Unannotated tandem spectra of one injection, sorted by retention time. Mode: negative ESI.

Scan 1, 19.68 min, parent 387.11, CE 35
341.15 (353)
342.08 (1000)

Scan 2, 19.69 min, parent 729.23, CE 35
220.05 (272)
454.23 (301)
467.46 (99)
550.11 (633)
686.43 (123)
700.05 (1000)

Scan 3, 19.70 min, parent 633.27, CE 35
545.26 (41)
589.30 (1000)

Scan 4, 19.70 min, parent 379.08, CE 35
217.07 (77)
341.19 (1000)
342.23 (120)
343.21 (106)

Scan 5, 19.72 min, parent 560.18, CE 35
216.98 (44)
218.14 (1000)
397.62 (46)
461.25 (41)
469.14 (51)
470.02 (62)

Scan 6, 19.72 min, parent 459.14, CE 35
161.07 (77)
173.10 (145)
190.94 (94)
196.87 (93)
227.02 (88)
261.26 (76)
281.29 (114)
308.39 (73)
341.19 (1000)
369.10 (381)
395.59 (65)
397.31 (76)
399.14 (172)
411.41 (104)
415.23 (557)
440.33 (196)
441.30 (403)
442.62 (184)

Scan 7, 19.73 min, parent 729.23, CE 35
386.91 (666)
574.17 (1000)

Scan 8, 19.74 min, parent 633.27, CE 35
589.30 (1000)

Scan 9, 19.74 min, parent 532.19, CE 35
190.11 (1000)

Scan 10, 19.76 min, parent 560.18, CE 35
199.94 (45)
218.06 (1000)

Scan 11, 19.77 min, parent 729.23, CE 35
223.21 (233)
385.30 (1000)
386.08 (937)
444.71 (284)
447.06 (624)
492.14 (164)
547.24 (96)
557.65 (448)
565.82 (176)
574.03 (216)
668.02 (440)
692.48 (308)

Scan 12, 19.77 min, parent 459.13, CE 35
200.05 (191)
206.09 (100)
240.03 (128)
278.22 (353)
279.42 (143)
323.25 (323)
341.15 (806)
354.30 (312)
360.34 (313)
369.21 (1000)
370.97 (71)
399.11 (201)
413.06 (531)
414.73 (420)
425.26 (138)
439.29 (172)
440.28 (298)
441.35 (90)

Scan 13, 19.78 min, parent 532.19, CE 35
190.00 (1000)

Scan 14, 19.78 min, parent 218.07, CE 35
89.00 (83)
128.03 (682)
174.05 (52)
199.96 (1000)

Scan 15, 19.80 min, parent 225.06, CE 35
178.92 (1000)

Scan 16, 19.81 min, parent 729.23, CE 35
325.14 (79)
385.36 (388)
386.05 (1000)
412.40 (215)
475.84 (963)
486.85 (125)
630.29 (412)
708.54 (116)
709.46 (142)
711.39 (521)

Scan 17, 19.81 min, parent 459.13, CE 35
173.02 (112)
190.13 (103)
198.05 (166)
220.95 (120)
240.18 (124)
278.29 (236)
294.20 (135)
295.17 (128)
341.18 (1000)
362.10 (168)
368.90 (412)
383.17 (621)
394.92 (180)
397.43 (361)
414.07 (124)
415.33 (167)
440.10 (187)
441.21 (202)

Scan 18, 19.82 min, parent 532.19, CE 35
190.05 (1000)

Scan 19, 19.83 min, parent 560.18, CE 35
218.09 (1000)
219.12 (348)
463.14 (140)
471.12 (139)
516.34 (54)

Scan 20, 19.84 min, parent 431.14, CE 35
341.15 (1000)

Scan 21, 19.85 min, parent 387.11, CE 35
341.10 (1000)

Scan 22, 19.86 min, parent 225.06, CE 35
178.96 (1000)

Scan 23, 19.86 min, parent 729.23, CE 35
221.19 (379)
287.30 (161)
385.22 (1000)
387.21 (161)
432.19 (176)
452.48 (232)
505.79 (93)
528.37 (226)
557.87 (953)
631.68 (557)
709.25 (873)

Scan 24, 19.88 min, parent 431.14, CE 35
341.15 (1000)

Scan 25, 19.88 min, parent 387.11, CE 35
341.14 (1000)

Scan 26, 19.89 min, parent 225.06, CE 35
178.97 (1000)

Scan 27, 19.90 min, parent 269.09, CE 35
88.90 (496)
161.10 (60)
179.05 (1000)

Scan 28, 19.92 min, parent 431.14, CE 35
161.06 (40)
341.14 (1000)

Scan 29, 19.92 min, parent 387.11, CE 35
341.16 (1000)

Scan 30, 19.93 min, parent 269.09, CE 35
88.88 (448)
160.92 (48)
178.95 (1000)

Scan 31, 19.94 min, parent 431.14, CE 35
341.17 (1000)
342.15 (272)

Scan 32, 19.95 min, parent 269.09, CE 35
88.87 (429)
143.04 (41)
161.04 (45)
178.91 (1000)

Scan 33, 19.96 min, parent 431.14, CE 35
341.16 (1000)
342.15 (412)

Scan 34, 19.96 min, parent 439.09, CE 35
175.05 (105)
179.04 (221)
231.02 (116)
254.25 (264)
259.11 (834)
272.06 (195)
277.16 (851)
283.00 (106)
291.51 (120)
341.28 (539)
347.79 (119)
379.06 (363)
393.20 (587)
395.34 (281)
396.33 (112)
402.21 (150)
403.03 (115)
421.03 (1000)

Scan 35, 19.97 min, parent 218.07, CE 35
88.87 (79)
127.96 (669)
174.00 (70)
200.04 (1000)

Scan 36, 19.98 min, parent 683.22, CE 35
341.25 (1000)
585.20 (40)

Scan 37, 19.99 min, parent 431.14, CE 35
341.14 (1000)
342.13 (529)

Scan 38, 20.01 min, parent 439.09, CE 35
160.94 (161)
167.00 (79)
182.18 (131)
221.07 (130)
259.00 (1000)
273.80 (80)
277.12 (237)
313.36 (82)
323.13 (292)
341.20 (722)
345.14 (86)
347.28 (71)
349.29 (296)
357.69 (68)
379.17 (97)
393.16 (948)
394.02 (73)
421.13 (156)

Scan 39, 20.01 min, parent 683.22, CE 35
341.19 (1000)

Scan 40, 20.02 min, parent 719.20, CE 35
341.28 (576)
376.75 (1000)
377.41 (794)
527.52 (255)
539.10 (343)
588.36 (152)
620.81 (119)
659.25 (724)
674.92 (533)
686.22 (232)
688.05 (463)
700.40 (290)

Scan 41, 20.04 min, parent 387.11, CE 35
341.13 (115)
342.19 (1000)

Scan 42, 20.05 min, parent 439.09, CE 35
160.45 (117)
178.99 (288)
230.96 (123)
258.14 (144)
259.07 (1000)
280.90 (112)
307.40 (137)
335.84 (136)
337.01 (127)
341.18 (615)
349.11 (606)
351.49 (172)
356.53 (173)
381.22 (129)
393.09 (298)
395.15 (143)
396.08 (214)
421.00 (603)

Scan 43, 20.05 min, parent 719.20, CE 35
303.26 (376)
341.35 (1000)
377.07 (598)
418.11 (373)
528.27 (143)
598.50 (338)
620.79 (205)
658.28 (227)
700.75 (390)
701.69 (282)
702.91 (488)

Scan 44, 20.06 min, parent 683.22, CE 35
341.16 (1000)

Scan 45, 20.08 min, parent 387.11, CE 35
341.14 (99)
342.13 (1000)

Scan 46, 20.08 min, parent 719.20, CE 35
375.35 (958)
377.20 (277)
453.19 (345)
491.16 (1000)
556.19 (306)
588.20 (794)
628.89 (463)
629.60 (638)
673.45 (403)
688.88 (375)
700.63 (286)

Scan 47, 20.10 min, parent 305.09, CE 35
86.93 (116)
100.98 (358)
112.99 (202)
125.04 (174)
126.90 (126)
129.01 (115)
141.02 (135)
143.00 (301)
157.07 (142)
160.93 (181)
167.07 (118)
178.96 (520)
215.12 (179)
245.13 (278)
259.05 (1000)
263.09 (364)
276.96 (170)
287.08 (617)

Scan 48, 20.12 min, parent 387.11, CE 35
341.38 (279)
342.17 (1000)

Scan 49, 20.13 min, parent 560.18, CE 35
200.15 (106)
218.07 (1000)
263.38 (92)
320.26 (73)
469.17 (70)
496.22 (42)
500.26 (74)
541.26 (83)

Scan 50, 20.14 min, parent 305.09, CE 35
100.87 (250)
124.93 (235)
141.08 (152)
142.96 (181)
167.05 (216)
176.91 (167)
178.94 (252)
185.17 (121)
214.95 (309)
233.14 (118)
235.12 (166)
244.97 (273)
258.65 (119)
259.25 (879)
263.14 (495)
275.07 (201)
277.07 (298)
287.12 (1000)

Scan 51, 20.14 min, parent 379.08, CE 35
217.12 (90)
341.15 (1000)
342.23 (139)
343.22 (87)

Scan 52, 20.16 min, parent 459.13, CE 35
179.10 (184)
217.14 (190)
264.04 (243)
274.15 (228)
277.15 (334)
341.23 (672)
369.17 (226)
383.00 (605)
386.31 (286)
392.99 (266)
399.27 (264)
413.17 (1000)
428.25 (497)
429.44 (186)
440.56 (669)
441.40 (693)
442.06 (429)
449.46 (785)

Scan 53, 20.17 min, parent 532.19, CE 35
190.06 (1000)
513.32 (66)
514.55 (46)

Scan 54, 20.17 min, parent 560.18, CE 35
200.09 (125)
218.10 (1000)
277.29 (61)
402.31 (81)
470.17 (214)
513.98 (205)
517.22 (51)
541.99 (60)

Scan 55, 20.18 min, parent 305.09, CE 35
98.93 (120)
100.96 (263)
112.91 (114)
124.82 (221)
143.00 (319)
160.93 (166)
167.00 (150)
179.03 (384)
185.08 (101)
215.08 (124)
235.22 (124)
245.04 (232)
259.02 (1000)
261.28 (158)
263.11 (395)
275.03 (160)
277.28 (124)
287.19 (857)

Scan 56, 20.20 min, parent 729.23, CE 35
277.03 (165)
355.27 (224)
365.34 (183)
385.18 (848)
386.88 (309)
445.13 (92)
446.98 (515)
513.47 (119)
543.16 (216)
566.32 (234)
566.92 (110)
605.10 (165)
641.79 (110)
647.20 (260)
682.82 (328)
707.57 (1000)
709.36 (120)
711.52 (147)

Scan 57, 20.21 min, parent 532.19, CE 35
188.99 (81)
190.04 (1000)
459.62 (68)
513.50 (67)

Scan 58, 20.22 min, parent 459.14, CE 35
179.17 (267)
224.98 (178)
277.01 (157)
341.26 (408)
350.77 (585)
351.49 (205)
354.28 (355)
369.16 (428)
371.09 (361)
385.22 (152)
410.24 (170)
413.22 (1000)
415.29 (234)
419.25 (332)
428.42 (625)
429.51 (438)
431.16 (274)
440.19 (232)

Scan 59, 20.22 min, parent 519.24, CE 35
384.21 (85)
414.35 (158)
432.32 (249)
459.28 (124)
471.32 (66)
489.29 (1000)
501.36 (202)

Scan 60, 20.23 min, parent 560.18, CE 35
217.06 (117)
218.19 (1000)
289.98 (64)
342.96 (67)
357.22 (150)
369.86 (79)
373.78 (75)
379.27 (174)
414.21 (76)
469.04 (202)
470.08 (209)
499.24 (146)
505.00 (81)
507.37 (92)
529.99 (60)
531.56 (181)
541.13 (97)
542.42 (83)

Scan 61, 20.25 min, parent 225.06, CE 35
179.02 (1000)

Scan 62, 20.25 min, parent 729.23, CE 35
296.13 (206)
386.25 (208)
387.22 (338)
447.29 (871)
476.16 (653)
599.21 (348)
639.06 (208)
648.02 (1000)
681.46 (431)
699.54 (128)
706.49 (426)
711.02 (811)

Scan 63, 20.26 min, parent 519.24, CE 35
384.18 (114)
402.27 (40)
414.21 (113)
432.31 (258)
459.28 (148)
471.33 (85)
489.32 (1000)
501.40 (240)

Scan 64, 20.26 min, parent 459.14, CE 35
171.94 (115)
181.15 (251)
184.20 (178)
248.03 (78)
256.04 (82)
278.97 (189)
341.28 (1000)
347.39 (143)
365.31 (174)
367.36 (121)
368.94 (539)
383.12 (251)
413.17 (840)
415.27 (545)
421.12 (152)
428.94 (88)
441.23 (745)
449.44 (156)

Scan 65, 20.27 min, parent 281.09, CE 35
235.13 (1000)
263.18 (102)

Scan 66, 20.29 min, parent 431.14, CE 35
161.06 (41)
341.15 (1000)

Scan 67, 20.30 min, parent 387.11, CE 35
341.15 (1000)

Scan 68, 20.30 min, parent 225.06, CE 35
178.93 (1000)

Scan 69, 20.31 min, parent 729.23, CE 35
385.49 (200)
423.09 (1000)
507.10 (94)
565.57 (278)
599.34 (858)
600.51 (137)
618.08 (103)
681.06 (117)
711.26 (109)

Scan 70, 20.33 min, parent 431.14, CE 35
341.18 (1000)

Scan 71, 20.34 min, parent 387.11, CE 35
341.13 (1000)

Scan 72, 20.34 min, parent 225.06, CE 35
178.97 (1000)

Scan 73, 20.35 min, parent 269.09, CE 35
88.98 (449)
160.99 (57)
178.94 (1000)

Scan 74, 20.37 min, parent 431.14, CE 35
341.14 (1000)

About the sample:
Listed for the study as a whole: food metagenome, blank sample
Acquired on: LTQ-FT (Thermo Fisher Scientific)
Sample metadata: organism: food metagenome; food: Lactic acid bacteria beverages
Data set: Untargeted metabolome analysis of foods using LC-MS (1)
